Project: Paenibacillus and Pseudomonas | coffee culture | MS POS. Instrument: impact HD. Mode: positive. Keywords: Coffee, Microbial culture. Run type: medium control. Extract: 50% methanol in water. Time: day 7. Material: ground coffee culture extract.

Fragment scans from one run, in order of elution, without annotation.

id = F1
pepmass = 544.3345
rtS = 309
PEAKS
'104.0632' '24'
'146.9465' '24'
'195.0584' '4'
'266.1166' '5'
'318.2258' '13'
'339.2739' '20'
'340.2779' '6'
'461.1979' '83'
'462.1994' '14'
'485.2590' '100'
'486.2613' '28'
'487.2604' '4'
'541.3520' '4'
'544.3344' '20'

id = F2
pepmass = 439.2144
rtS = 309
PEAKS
'80.9869' '3'
'109.0575' '5'
'110.0173' '3'
'142.0500' '4'
'142.0889' '5'
'154.0915' '4'
'160.0456' '4'
'176.9625' '37'
'189.0629' '3'
'195.0638' '4'
'318.2241' '3'
'320.2394' '10'
'437.2035' '4'
'439.2155' '100'

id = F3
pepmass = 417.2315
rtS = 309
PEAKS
'81.0206' '20'
'95.0405' '18'
'98.9392' '27'
'107.0422' '9'
'109.0595' '21'
'123.0756' '7'
'124.0361' '15'
'135.0788' '8'
'147.0835' '7'
'154.9767' '100'
'161.1019' '8'
'163.1148' '7'
'245.2043' '11'
'263.2169' '28'

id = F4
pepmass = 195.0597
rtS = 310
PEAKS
'83.0118' '5'
'108.9972' '4'
'110.0292' '24'
'123.0030' '13'
'138.0293' '100'
'139.0322' '6'
'195.0598' '29'

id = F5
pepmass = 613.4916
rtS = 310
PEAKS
'195.0596' '31'
'196.0622' '3'
'318.2251' '100'
'319.2289' '18'
'320.2402' '16'
'321.2441' '2'

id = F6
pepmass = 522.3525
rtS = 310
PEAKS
'86.0485' '4'
'104.0636' '19'
'124.9610' '5'
'184.0438' '100'
'185.0469' '5'
'210.0831' '4'
'320.2402' '3'
'339.2792' '4'
'504.3405' '2'
'522.3566' '15'

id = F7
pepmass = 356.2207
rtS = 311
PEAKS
'81.0212' '5'
'95.0379' '4'
'96.0003' '4'
'97.0549' '6'
'109.0588' '13'
'147.0052' '5'
'162.0201' '4'
'163.0044' '15'
'209.0716' '5'
'256.0795' '4'
'298.1106' '4'
'320.2415' '100'
'321.2432' '26'
'354.1914' '4'

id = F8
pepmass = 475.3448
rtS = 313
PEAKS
'195.0603' '3'
'196.0662' '100'
'197.0699' '11'
'210.0800' '2'
'302.2301' '7'
'303.2302' '2'
'320.2407' '4'
'473.3637' '10'
'475.3471' '10'

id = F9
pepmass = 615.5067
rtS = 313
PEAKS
'195.0595' '3'
'318.2251' '92'
'319.2288' '17'
'320.2408' '100'
'321.2438' '16'

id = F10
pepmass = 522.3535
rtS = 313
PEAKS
'86.0496' '3'
'104.0636' '19'
'124.9603' '5'
'184.0436' '100'
'185.0470' '6'
'195.0597' '2'
'210.0835' '3'
'258.0900' '3'
'320.2412' '4'
'339.2740' '3'
'504.3419' '4'
'522.3543' '20'

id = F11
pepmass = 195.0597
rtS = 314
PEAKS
'83.0119' '6'
'108.9972' '4'
'110.0290' '22'
'123.0030' '14'
'138.0294' '100'
'139.0326' '7'
'195.0598' '28'

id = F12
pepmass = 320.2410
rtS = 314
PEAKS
'105.0335' '1'
'165.0974' '1'
'173.0273' '1'
'195.0541' '1'
'209.0828' '1'
'212.0415' '1'
'233.0866' '1'
'237.0153' '1'
'274.0852' '1'
'318.1633' '1'
'318.2244' '16'
'320.2408' '100'

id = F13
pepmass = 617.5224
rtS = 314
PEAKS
'318.2255' '21'
'319.2280' '4'
'320.2409' '100'
'321.2446' '20'
'322.2472' '2'

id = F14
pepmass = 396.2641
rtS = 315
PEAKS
'81.0214' '10'
'95.0403' '13'
'95.9988' '100'
'97.0031' '6'
'100.0665' '11'
'115.9918' '10'
'134.0086' '12'
'154.9768' '7'
'195.0608' '9'
'210.1546' '5'
'354.2250' '7'
'394.1799' '6'
'394.2865' '7'
'394.3246' '6'

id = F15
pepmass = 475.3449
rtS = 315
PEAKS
'138.0260' '4'
'176.0406' '5'
'195.0596' '31'
'196.0660' '100'
'197.0703' '11'
'210.0859' '4'
'210.1237' '6'
'302.2283' '4'
'303.2355' '3'
'318.2263' '3'
'320.2406' '4'
'473.2951' '4'
'473.3637' '16'
'475.3453' '9'

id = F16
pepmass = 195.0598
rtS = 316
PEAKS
'83.0120' '6'
'108.9972' '4'
'110.0290' '21'
'123.0030' '11'
'138.0294' '100'
'139.0324' '6'
'195.0599' '29'

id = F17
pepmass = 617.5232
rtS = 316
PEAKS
'318.2249' '18'
'319.2270' '3'
'320.2411' '100'
'321.2444' '20'
'540.0034' '4'

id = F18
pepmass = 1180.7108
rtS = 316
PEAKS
'182.0896' '2'
'184.0436' '2'
'295.1761' '1'
'395.2639' '1'
'477.2986' '3'
'478.3069' '2'
'576.3741' '1'
'577.3665' '1'
'647.4205' '2'
'648.4113' '1'
'761.5025' '1'
'1176.6848' '1'
'1177.7350' '1'
'1180.7083' '100'

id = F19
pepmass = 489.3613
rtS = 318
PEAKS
'191.0847' '4'
'195.0587' '7'
'210.0839' '100'
'211.0881' '11'
'300.2149' '2'
'302.2281' '6'
'487.3441' '12'
'489.3611' '13'

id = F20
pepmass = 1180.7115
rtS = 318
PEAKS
'182.0912' '2'
'295.1873' '1'
'394.2586' '1'
'461.1924' '1'
'477.3072' '2'
'478.3088' '1'
'576.3783' '2'
'577.3867' '2'
'647.4120' '2'
'648.4135' '1'
'649.4076' '2'
'1177.7029' '2'
'1178.6868' '2'
'1180.7084' '100'

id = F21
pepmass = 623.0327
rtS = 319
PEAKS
'195.0592' '15'
'320.2398' '14'
'321.2426' '10'
'331.9368' '11'
'351.9491' '10'
'393.9591' '15'
'413.9713' '11'
'415.9639' '14'
'455.9812' '17'
'475.9880' '21'
'477.9826' '34'
'540.0038' '88'
'558.0151' '31'
'623.0316' '100'

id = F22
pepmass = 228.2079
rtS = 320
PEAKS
'88.0278' '12'
'95.0404' '2'
'102.0474' '11'
'116.0667' '4'
'120.0404' '2'
'130.0846' '5'
'136.0755' '2'
'144.1051' '2'
'149.0374' '2'
'154.0303' '2'
'158.1236' '2'
'174.0539' '2'
'186.1524' '2'
'228.2088' '100'

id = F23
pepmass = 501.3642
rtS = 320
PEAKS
'160.0428' '100'
'161.0461' '10'
'175.0555' '5'
'176.0403' '4'
'177.0725' '4'
'210.0860' '4'
'438.3321' '3'
'465.3384' '3'
'466.3264' '3'
'483.3521' '17'
'484.3514' '7'
'485.3604' '3'
'499.2598' '4'
'501.3641' '2'

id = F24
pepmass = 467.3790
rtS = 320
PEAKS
'107.0432' '5'
'109.0584' '4'
'125.0580' '10'
'142.0855' '12'
'152.0705' '7'
'153.0563' '10'
'170.0864' '100'
'171.0893' '8'
'188.0993' '9'
'245.2041' '8'
'263.2166' '13'
'280.2445' '11'
'464.2989' '6'
'465.2848' '5'

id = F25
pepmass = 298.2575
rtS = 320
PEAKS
'81.0213' '28'
'95.0397' '52'
'105.0249' '42'
'107.0430' '64'
'119.0446' '68'
'133.0632' '23'
'134.9659' '21'
'145.0648' '97'
'147.0805' '28'
'163.0777' '46'
'169.0698' '84'
'191.0780' '61'
'197.1031' '40'
'225.1387' '100'

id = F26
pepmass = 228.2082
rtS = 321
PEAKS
'74.0090' '3'
'88.0284' '16'
'100.0296' '2'
'102.0481' '14'
'103.0466' '1'
'114.0505' '2'
'116.0660' '8'
'130.0836' '4'
'144.1009' '2'
'158.1190' '1'
'172.1379' '2'
'186.1566' '2'
'215.0679' '1'
'228.2085' '100'

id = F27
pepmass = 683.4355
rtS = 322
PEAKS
'195.0591' '2'
'320.2423' '1'
'437.1996' '1'
'438.2029' '1'
'680.4896' '1'
'681.4187' '1'
'681.4853' '1'
'683.4358' '100'

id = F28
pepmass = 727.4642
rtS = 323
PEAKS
'163.0071' '1'
'177.0212' '1'
'195.0602' '5'
'320.2396' '2'
'337.0959' '1'
'346.2594' '1'
'432.3021' '1'
'437.1953' '1'
'438.2043' '1'
'639.4020' '1'
'724.4988' '2'
'725.4094' '1'
'725.5131' '2'
'727.4629' '100'

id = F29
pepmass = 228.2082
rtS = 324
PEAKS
'74.0104' '7'
'88.0281' '16'
'95.0419' '4'
'100.0674' '3'
'102.0481' '16'
'105.0219' '3'
'116.0662' '4'
'128.1055' '3'
'130.0840' '5'
'142.0868' '4'
'148.0492' '5'
'200.0411' '3'
'215.0726' '7'
'228.2086' '100'

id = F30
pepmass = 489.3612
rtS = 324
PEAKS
'195.0589' '8'
'210.0838' '100'
'211.0870' '10'
'302.2291' '6'
'487.3445' '11'
'489.3606' '14'

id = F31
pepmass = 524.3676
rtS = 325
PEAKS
'86.0487' '4'
'104.0635' '22'
'124.9604' '6'
'184.0438' '100'
'185.0469' '7'
'258.0898' '2'
'341.2937' '3'
'506.3554' '3'
'524.3672' '18'

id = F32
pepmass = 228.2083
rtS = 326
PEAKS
'74.0084' '6'
'81.0227' '5'
'88.0283' '23'
'102.0460' '11'
'116.0670' '9'
'125.0312' '4'
'156.0453' '4'
'160.9786' '4'
'199.0600' '5'
'214.0365' '7'
'215.0692' '8'
'228.2081' '100'

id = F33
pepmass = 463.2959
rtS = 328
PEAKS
'96.0008' '1'
'126.9962' '1'
'134.9657' '4'
'135.0419' '1'
'153.0595' '1'
'170.0866' '5'
'188.0373' '2'
'199.0625' '1'
'270.0539' '1'
'337.1464' '4'
'461.2007' '2'
'461.2804' '2'
'461.3271' '3'
'463.2972' '100'

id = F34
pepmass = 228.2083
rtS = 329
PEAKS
'74.0090' '5'
'88.0284' '24'
'93.0221' '6'
'95.0051' '5'
'102.0451' '15'
'120.0423' '4'
'142.0847' '4'
'149.0402' '4'
'168.0488' '4'
'189.0432' '5'
'202.0598' '4'
'215.0665' '5'
'228.2079' '100'

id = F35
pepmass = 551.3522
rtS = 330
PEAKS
'86.0471' '1'
'104.0640' '2'
'160.9852' '1'
'184.0442' '15'
'185.0510' '1'
'195.0591' '8'
'210.0838' '1'
'300.2118' '1'
'320.2366' '1'
'463.2130' '3'
'464.2102' '1'
'532.3630' '1'
'549.3751' '1'
'551.3532' '100'

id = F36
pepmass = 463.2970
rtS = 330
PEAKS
'124.8985' '4'
'134.9671' '2'
'170.0878' '3'
'195.0578' '2'
'208.0678' '2'
'301.1969' '3'
'316.2172' '1'
'343.2093' '1'
'445.2503' '2'
'460.3419' '2'
'461.1969' '4'
'461.2810' '2'
'461.3732' '3'
'463.2972' '100'

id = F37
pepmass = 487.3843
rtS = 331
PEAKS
'160.0428' '100'
'161.0466' '13'
'177.0714' '6'
'195.0602' '2'
'210.0841' '12'
'470.3607' '4'
'487.3826' '6'

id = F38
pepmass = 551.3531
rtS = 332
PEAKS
'104.0624' '3'
'124.9609' '1'
'163.0048' '1'
'171.0302' '1'
'184.0435' '10'
'185.0476' '2'
'195.0597' '7'
'307.0989' '1'
'309.1934' '2'
'363.1606' '2'
'438.1938' '1'
'463.2130' '3'
'549.3583' '3'
'551.3536' '100'

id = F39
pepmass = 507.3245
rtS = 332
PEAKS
'194.0902' '2'
'195.0599' '7'
'224.1013' '7'
'225.1008' '3'
'226.1058' '2'
'254.2246' '2'
'318.2220' '2'
'381.1820' '2'
'421.2131' '1'
'504.3564' '2'
'504.3846' '2'
'505.3338' '3'
'505.3928' '7'
'507.3242' '100'

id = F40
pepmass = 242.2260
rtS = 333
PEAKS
'88.0273' '11'
'98.9293' '10'
'102.0473' '8'
'102.9231' '4'
'116.0076' '5'
'116.9453' '16'
'134.9624' '5'
'160.9847' '11'
'186.1590' '5'
'198.0931' '4'
'214.0606' '5'
'240.0815' '3'
'240.1374' '3'
'242.2259' '100'

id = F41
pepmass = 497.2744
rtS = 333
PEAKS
'184.0444' '10'
'195.0612' '3'
'235.0290' '2'
'242.2247' '4'
'385.1409' '2'
'441.2098' '28'
'442.2155' '4'
'443.2070' '2'
'494.2707' '2'
'494.3164' '4'
'494.3771' '3'
'495.2368' '2'
'495.3289' '5'
'497.2747' '100'

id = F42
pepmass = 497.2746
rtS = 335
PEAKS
'154.0920' '4'
'184.0446' '15'
'186.9675' '3'
'195.0591' '12'
'198.1185' '5'
'243.2316' '4'
'325.1982' '3'
'437.1909' '5'
'441.2110' '26'
'442.2127' '8'
'494.3519' '4'
'495.3426' '7'
'495.3802' '6'
'497.2755' '100'

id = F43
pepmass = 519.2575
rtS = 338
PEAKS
'104.0637' '2'
'104.9469' '2'
'184.0465' '10'
'195.0578' '4'
'210.0837' '2'
'238.1194' '46'
'239.1222' '6'
'242.0586' '2'
'242.2271' '2'
'437.1969' '5'
'438.1980' '2'
'516.3340' '2'
'517.3890' '11'
'519.2573' '100'

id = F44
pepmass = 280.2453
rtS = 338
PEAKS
'69.0189' '24'
'79.0052' '24'
'81.0212' '55'
'83.0371' '46'
'91.0073' '32'
'93.0244' '32'
'95.0401' '100'
'100.0311' '25'
'105.0269' '35'
'107.0432' '34'
'109.0586' '63'
'119.0438' '37'
'123.0774' '28'
'133.0628' '25'

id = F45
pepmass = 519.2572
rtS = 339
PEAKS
'160.9822' '2'
'163.0061' '3'
'184.0437' '9'
'186.9663' '2'
'195.0597' '3'
'210.0822' '6'
'238.1182' '46'
'239.1221' '8'
'302.2281' '3'
'320.2428' '2'
'377.2582' '3'
'437.1962' '2'
'517.3916' '7'
'519.2578' '100'

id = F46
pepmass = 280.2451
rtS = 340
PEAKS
'69.0181' '23'
'81.0200' '58'
'91.0070' '24'
'95.0393' '100'
'97.0209' '29'
'97.0556' '26'
'105.0257' '36'
'107.0430' '24'
'109.0584' '63'
'119.0457' '24'
'121.0602' '33'
'133.0625' '31'
'161.1000' '24'
'245.2032' '28'

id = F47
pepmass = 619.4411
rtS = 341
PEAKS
'154.0882' '19'
'171.1181' '21'
'186.9668' '5'
'194.0865' '8'
'195.0598' '28'
'220.1057' '12'
'393.9608' '8'
'413.9679' '6'
'475.9882' '7'
'477.9834' '16'
'540.0032' '32'
'558.0159' '12'
'616.5040' '11'
'619.4385' '100'

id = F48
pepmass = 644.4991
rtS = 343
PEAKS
'194.0883' '25'
'195.0598' '10'
'206.0877' '13'
'220.1065' '67'
'236.1024' '20'
'249.1113' '41'
'250.1187' '19'
'280.1351' '16'
'318.2254' '14'
'320.2404' '9'
'363.2162' '22'
'364.2135' '9'
'457.3716' '11'
'644.4963' '100'

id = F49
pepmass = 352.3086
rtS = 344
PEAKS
'67.0007' '5'
'72.0298' '38'
'81.0216' '18'
'90.0444' '32'
'93.0246' '5'
'95.0405' '16'
'104.9490' '41'
'109.0581' '11'
'121.0612' '5'
'186.9672' '13'
'307.2471' '100'
'308.2513' '29'
'350.2712' '9'
'352.3094' '40'

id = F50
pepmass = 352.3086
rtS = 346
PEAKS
'67.0023' '10'
'72.0292' '30'
'79.0056' '7'
'81.0209' '14'
'90.0447' '34'
'93.0235' '7'
'95.0408' '19'
'104.9492' '18'
'109.0584' '12'
'186.9657' '7'
'307.2476' '100'
'308.2510' '21'
'350.2724' '6'
'352.3066' '30'

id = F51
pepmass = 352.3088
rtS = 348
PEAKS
'72.0299' '34'
'81.0209' '10'
'83.0376' '5'
'90.0446' '31'
'93.0250' '5'
'95.0392' '13'
'104.9485' '32'
'109.0594' '13'
'133.0633' '5'
'186.9678' '7'
'307.2466' '100'
'308.2504' '17'
'350.2706' '8'
'352.3095' '33'

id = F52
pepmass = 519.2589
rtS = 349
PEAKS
'104.9480' '5'
'160.0430' '10'
'161.0478' '4'
'163.0044' '3'
'184.0428' '11'
'195.0607' '10'
'210.0828' '5'
'238.1170' '8'
'292.9416' '2'
'377.2567' '4'
'459.2500' '3'
'517.3339' '3'
'517.3872' '3'
'519.2582' '100'

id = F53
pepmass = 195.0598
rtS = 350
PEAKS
'83.0121' '6'
'108.9969' '3'
'110.0290' '24'
'123.0033' '15'
'138.0295' '100'
'139.0324' '5'
'195.0601' '29'

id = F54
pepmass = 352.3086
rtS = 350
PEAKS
'72.0291' '34'
'81.0207' '23'
'90.0448' '34'
'93.0226' '7'
'95.0402' '15'
'104.9492' '68'
'109.0592' '16'
'123.0764' '8'
'186.9654' '21'
'195.0608' '7'
'307.2474' '100'
'308.2535' '13'
'350.2719' '14'
'352.3069' '44'

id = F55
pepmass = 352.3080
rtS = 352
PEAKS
'72.0288' '31'
'81.0201' '20'
'90.0449' '23'
'95.0399' '12'
'104.9492' '85'
'107.0428' '11'
'109.0573' '13'
'123.0749' '8'
'186.9660' '36'
'195.0647' '8'
'307.2465' '100'
'308.2484' '16'
'350.2711' '9'
'352.3084' '30'

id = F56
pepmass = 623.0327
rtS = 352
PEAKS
'195.0620' '8'
'289.9279' '4'
'331.9400' '10'
'351.9489' '6'
'393.9614' '16'
'413.9688' '11'
'415.9623' '10'
'455.9788' '16'
'475.9869' '13'
'477.9841' '31'
'540.0032' '92'
'541.0076' '11'
'558.0142' '32'
'623.0319' '100'

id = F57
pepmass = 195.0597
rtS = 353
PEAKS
'83.0119' '7'
'108.9969' '3'
'110.0290' '22'
'123.0028' '15'
'138.0292' '100'
'139.0316' '5'
'195.0599' '30'

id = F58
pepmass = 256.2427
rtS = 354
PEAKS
'88.0276' '6'
'102.0479' '16'
'104.9484' '3'
'116.0653' '4'
'120.9457' '2'
'130.0884' '4'
'172.1358' '3'
'254.1196' '2'
'256.2432' '100'

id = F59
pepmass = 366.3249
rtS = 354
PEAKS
'81.0217' '4'
'93.0240' '3'
'95.0396' '12'
'107.0423' '3'
'109.0599' '6'
'119.0456' '2'
'120.9467' '2'
'307.2471' '100'
'308.2498' '21'
'366.3261' '16'

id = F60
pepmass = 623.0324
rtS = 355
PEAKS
'195.0597' '8'
'331.9430' '12'
'351.9460' '8'
'393.9595' '20'
'413.9679' '14'
'415.9641' '9'
'455.9817' '7'
'475.9859' '16'
'477.9822' '36'
'540.0035' '93'
'541.0062' '11'
'558.0117' '31'
'621.3954' '6'
'623.0331' '100'

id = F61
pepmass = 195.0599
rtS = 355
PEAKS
'83.0122' '5'
'108.9974' '3'
'110.0294' '24'
'123.0033' '14'
'138.0296' '100'
'139.0323' '6'
'195.0601' '30'

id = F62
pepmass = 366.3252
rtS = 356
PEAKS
'81.0211' '8'
'93.0241' '3'
'95.0404' '11'
'109.0583' '7'
'121.0613' '3'
'123.0771' '3'
'147.0797' '2'
'151.1138' '2'
'307.2471' '100'
'308.2511' '22'
'309.2516' '3'
'366.3257' '14'

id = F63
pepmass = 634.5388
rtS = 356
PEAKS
'194.0874' '6'
'195.0602' '8'
'220.1047' '7'
'304.2453' '27'
'305.2484' '9'
'318.2279' '6'
'320.2390' '7'
'334.2179' '8'
'337.2254' '7'
'353.2545' '100'
'354.2584' '20'
'383.2052' '5'
'631.5015' '39'
'632.4916' '35'

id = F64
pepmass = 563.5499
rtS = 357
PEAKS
'83.0375' '7'
'95.0390' '5'
'97.0552' '7'
'111.0738' '7'
'114.0501' '6'
'121.0621' '5'
'128.0685' '8'
'135.0802' '7'
'142.0865' '6'
'149.0971' '9'
'247.2183' '22'
'265.2322' '20'
'282.2609' '100'
'283.2653' '19'

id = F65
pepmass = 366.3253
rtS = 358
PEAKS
'81.0216' '4'
'93.0240' '2'
'95.0392' '7'
'109.0590' '5'
'123.0769' '3'
'135.0797' '2'
'137.0944' '2'
'307.2474' '100'
'308.2501' '17'
'309.2570' '3'
'366.3240' '14'

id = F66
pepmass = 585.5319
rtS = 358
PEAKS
'195.0602' '5'
'304.2444' '100'
'305.2474' '21'
'325.2003' '3'
'383.2043' '2'
'501.3714' '3'
'583.4022' '2'

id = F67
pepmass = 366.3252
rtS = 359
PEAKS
'79.0042' '2'
'81.0212' '5'
'95.0396' '9'
'107.0426' '3'
'109.0582' '4'
'121.0616' '3'
'307.2461' '100'
'308.2499' '27'
'309.2571' '3'
'366.3250' '10'

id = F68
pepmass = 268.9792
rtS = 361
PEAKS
'89.0313' '6'
'102.0426' '6'
'104.9490' '100'
'116.0669' '8'
'186.9693' '13'

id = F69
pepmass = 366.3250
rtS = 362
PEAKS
'81.0221' '4'
'93.0242' '3'
'95.0407' '9'
'109.0578' '6'
'120.9480' '2'
'121.0623' '4'
'133.0646' '3'
'137.0961' '2'
'307.2471' '100'
'308.2490' '19'
'366.3234' '11'

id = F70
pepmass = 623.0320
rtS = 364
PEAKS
'195.0613' '7'
'331.9381' '6'
'351.9467' '5'
'353.9502' '6'
'393.9626' '13'
'413.9682' '6'
'415.9595' '11'
'455.9816' '14'
'475.9898' '18'
'477.9826' '27'
'540.0020' '74'
'541.0036' '8'
'558.0164' '21'
'623.0311' '100'

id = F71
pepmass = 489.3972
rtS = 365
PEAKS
'104.9469' '2'
'107.9234' '3'
'160.9877' '7'
'184.8585' '7'
'195.0590' '16'
'294.9996' '2'
'325.1960' '11'
'363.1655' '2'
'457.3668' '12'
'458.3642' '3'
'458.3986' '2'
'459.3799' '3'
'487.2137' '3'
'489.3972' '100'

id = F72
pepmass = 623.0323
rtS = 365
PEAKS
'195.0599' '11'
'290.9115' '6'
'331.9391' '9'
'393.9606' '14'
'413.9678' '10'
'414.9769' '6'
'415.9646' '11'
'455.9781' '19'
'475.9861' '14'
'477.9849' '33'
'540.0031' '85'
'541.0018' '7'
'558.0137' '31'
'623.0297' '100'

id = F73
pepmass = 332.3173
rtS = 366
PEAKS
'91.0076' '72'
'149.0257' '7'
'184.8599' '7'
'240.2457' '100'
'241.2477' '14'
'270.2627' '5'
'332.3188' '76'

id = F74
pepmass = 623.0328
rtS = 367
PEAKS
'184.8603' '7'
'331.9412' '10'
'351.9417' '12'
'393.9585' '19'
'413.9672' '10'
'415.9597' '12'
'455.9835' '11'
'457.9794' '5'
'475.9891' '12'
'477.9834' '28'
'540.0023' '100'
'541.0021' '10'
'558.0162' '28'
'623.0311' '96'

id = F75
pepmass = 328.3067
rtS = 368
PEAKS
'72.0298' '19'
'85.0525' '3'
'90.0436' '13'
'91.0082' '4'
'95.0411' '3'
'104.9490' '5'
'184.8612' '7'
'240.2471' '6'
'283.2452' '100'
'284.2487' '18'
'285.2517' '4'
'328.3052' '19'

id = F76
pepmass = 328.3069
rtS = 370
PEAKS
'72.0291' '13'
'90.0444' '12'
'91.0076' '3'
'184.8595' '4'
'240.2439' '2'
'283.2446' '100'
'284.2490' '23'
'328.3082' '12'

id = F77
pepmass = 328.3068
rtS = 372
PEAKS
'72.0296' '13'
'90.0446' '10'
'184.8600' '5'
'283.2450' '100'
'284.2497' '23'
'285.2506' '2'
'328.3065' '9'

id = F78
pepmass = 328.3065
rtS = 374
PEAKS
'70.0123' '3'
'72.0295' '16'
'85.0541' '4'
'90.0446' '11'
'104.9493' '3'
'184.8589' '4'
'283.2445' '100'
'284.2486' '17'
'285.2524' '3'
'328.3065' '14'

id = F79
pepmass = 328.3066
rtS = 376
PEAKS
'72.0297' '14'
'90.0449' '14'
'184.8591' '11'
'283.2455' '100'
'284.2475' '24'
'285.2508' '3'
'328.3055' '10'

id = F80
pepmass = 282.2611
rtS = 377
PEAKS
'88.0305' '88'
'95.0474' '45'
'102.0481' '100'
'107.0448' '38'
'114.0492' '36'
'116.0671' '64'
'128.0656' '36'
'186.1577' '39'

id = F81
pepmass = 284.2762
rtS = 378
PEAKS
'88.0289' '5'
'97.0557' '5'
'99.0335' '4'
'102.0464' '6'
'109.0605' '6'
'120.9454' '4'
'134.9630' '6'
'186.1615' '5'
'282.0917' '4'
'284.2769' '100'

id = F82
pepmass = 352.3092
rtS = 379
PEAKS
'67.0002' '5'
'69.0186' '6'
'72.0291' '12'
'90.0443' '6'
'104.9487' '100'
'107.9244' '5'
'138.0285' '7'
'184.8598' '14'
'186.9659' '20'
'195.0581' '22'
'235.1099' '6'
'268.9738' '5'
'307.2476' '13'
'352.3059' '6'

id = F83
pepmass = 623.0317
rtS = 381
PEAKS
'184.8608' '14'
'195.0587' '11'
'260.1031' '13'
'331.9385' '10'
'393.9604' '20'
'415.9597' '17'
'455.9804' '19'
'457.9734' '7'
'475.9777' '8'
'477.9822' '29'
'540.0035' '87'
'558.0157' '37'
'559.0298' '8'
'623.0327' '100'

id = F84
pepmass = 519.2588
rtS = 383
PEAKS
'104.9480' '3'
'128.9155' '3'
'134.9677' '3'
'162.8737' '4'
'163.0049' '7'
'184.8598' '15'
'195.0608' '8'
'237.0138' '3'
'479.2694' '3'
'517.3529' '3'
'517.4216' '6'
'519.2595' '100'

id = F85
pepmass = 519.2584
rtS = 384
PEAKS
'134.9653' '5'
'175.0037' '4'
'184.8606' '12'
'185.8601' '3'
'186.9706' '5'
'195.0603' '13'
'237.0120' '5'
'282.8711' '3'
'301.1967' '3'
'337.0881' '4'
'380.1418' '3'
'479.2647' '5'
'517.4219' '6'
'519.2573' '100'

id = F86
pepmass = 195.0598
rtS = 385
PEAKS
'83.0120' '8'
'108.9966' '4'
'110.0290' '24'
'123.0033' '13'
'138.0297' '100'
'139.0319' '7'
'195.0598' '29'

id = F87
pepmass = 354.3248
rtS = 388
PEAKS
'69.0182' '12'
'72.0284' '15'
'90.0464' '28'
'104.9480' '20'
'119.0443' '9'
'138.0274' '12'
'163.0052' '7'
'184.8593' '7'
'195.0590' '54'
'196.0654' '9'
'307.2513' '7'
'309.2610' '100'
'310.2646' '22'
'354.3272' '12'

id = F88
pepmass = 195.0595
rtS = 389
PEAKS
'83.0116' '7'
'108.9966' '4'
'110.0289' '27'
'123.0029' '14'
'138.0293' '100'
'139.0321' '6'
'195.0592' '26'

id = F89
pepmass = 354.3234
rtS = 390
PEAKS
'72.0292' '20'
'83.0356' '7'
'90.0450' '20'
'104.9513' '10'
'134.9681' '6'
'138.0300' '7'
'163.0064' '19'
'184.8576' '24'
'195.0596' '33'
'196.0652' '10'
'307.2474' '12'
'309.2617' '100'
'310.2659' '15'
'354.3233' '27'

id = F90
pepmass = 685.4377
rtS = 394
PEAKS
'160.0036' '2'
'184.8553' '4'
'195.0612' '3'
'519.2559' '10'
'520.2627' '5'
'683.4376' '3'
'685.4370' '100'

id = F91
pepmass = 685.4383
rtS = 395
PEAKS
'177.0648' '1'
'184.8571' '3'
'195.0608' '3'
'200.8382' '3'
'237.0078' '1'
'258.9981' '2'
'285.7961' '2'
'346.7801' '3'
'519.2564' '7'
'520.2595' '2'
'685.4372' '100'
